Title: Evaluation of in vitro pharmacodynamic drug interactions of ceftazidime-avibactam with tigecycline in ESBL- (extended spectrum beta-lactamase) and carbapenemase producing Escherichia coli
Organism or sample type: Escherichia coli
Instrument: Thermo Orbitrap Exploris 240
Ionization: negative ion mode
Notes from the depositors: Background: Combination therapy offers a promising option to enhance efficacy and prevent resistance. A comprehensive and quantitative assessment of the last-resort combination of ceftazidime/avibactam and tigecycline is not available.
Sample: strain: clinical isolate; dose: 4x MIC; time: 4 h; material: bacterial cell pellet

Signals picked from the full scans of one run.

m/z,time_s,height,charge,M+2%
355.979,819,7.5e4,1,13
313.931,820,2.2e5,-,-
141.017,820,2.1e6,-,-
61.018,821,1.9e6,-,-
146.966,821,4.8e5,-,-
134.895,822,4.9e5,-,-
286.912,822,1.8e5,-,-
184.986,823,4.2e5,1,-
272.883,823,2.9e5,-,-
133.014,824,7.2e5,-,-
278.001,824,1.9e5,-,-
288.909,824,7.9e4,-,-
517.227,824,2.1e5,1,5
61.018,826,1.9e6,-,-
250.982,826,2.2e5,-,-
146.966,828,3.1e5,-,-
794.619,829,1.3e5,1,-
65.015,829,1.9e5,-,-
106.041,830,2.2e5,-,-
73.030,831,4.5e5,-,-
208.935,831,4.4e5,-,-
808.623,831,2.5e5,3,-
146.966,831,2.4e5,-,-
795.288,831,8.7e4,-,-
429.088,832,4.4e5,1,10
158.939,832,2.0e5,-,-
210.932,832,1.7e5,-,-
794.954,832,1.3e5,-,-
356.087,832,1.0e5,1,-
340.113,832,2.1e5,1,-
220.971,832,7.5e4,-,-
134.895,834,5.5e5,-,-
274.141,835,3.3e5,1,-
165.020,835,3.6e5,-,-
83.025,837,4.9e5,-,-
89.024,837,3.7e5,-,-
191.020,838,7.5e5,1,-
427.124,838,4.6e5,1,9
801.325,838,2.0e5,1,15
489.093,838,1.9e5,1,-
149.009,838,1.9e5,-,-
179.038,838,1.8e5,-,-
817.298,838,8.4e4,1,-
73.030,839,4.7e5,-,-
445.088,839,3.8e5,1,42
779.342,839,3.5e5,1,11
426.023,839,1.7e5,1,-
115.004,839,1.2e5,-,-
97.293,839,1.1e5,-,-
469.120,839,1.2e6,1,4
411.150,839,9.9e5,1,3
236.988,839,2.4e5,-,-
205.035,839,1.9e5,-,-
487.135,839,1.2e5,-,-
505.989,840,7.1e5,1,4
106.041,840,4.2e5,-,-
65.015,840,2.9e5,-,-
386.121,840,1.6e5,1,-
263.475,840,1.2e5,2,-
344.147,840,7.1e4,-,-
341.147,840,1.1e5,1,-
433.132,841,1.6e5,-,-
449.106,841,1.4e5,1,-
134.018,841,1.0e5,-,-
134.895,842,5.1e5,-,-
179.038,842,1.8e5,-,-
61.018,844,2.0e6,-,-
235.954,844,2.4e5,-,-
208.935,845,5.3e5,-,-
286.912,846,2.2e5,-,-
272.883,846,3.5e5,-,-
402.012,847,9.6e5,1,2
116.929,847,4.5e5,-,-
423.994,847,1.0e5,1,-
141.017,847,2.0e6,-,-
61.018,847,2.0e6,-,-
194.906,847,1.7e6,-,-
288.909,847,1.0e5,-,-
106.041,848,3.5e5,-,-
60.018,848,9.7e4,-,-
61.018,849,2.0e6,-,-
275.089,849,1.4e5,1,-
313.931,849,2.7e5,-,-
626.052,851,6.9e4,1,-
604.070,852,5.7e5,1,5
173.105,852,3.2e5,-,-
620.053,852,2.8e5,1,7
73.030,854,4.7e5,-,-
136.100,855,5.9e5,-,-
179.119,855,8.6e4,-,-
172.958,856,6.2e5,-,-
83.025,856,6.1e5,-,-
106.041,856,4.0e5,-,-
131.083,856,1.8e5,-,-
91.030,856,1.1e5,-,-
346.027,856,7.5e4,-,-
261.128,856,3.8e5,-,-
539.388,856,1.8e5,-,-
375.219,856,1.1e5,-,-
569.345,856,8.6e4,-,-
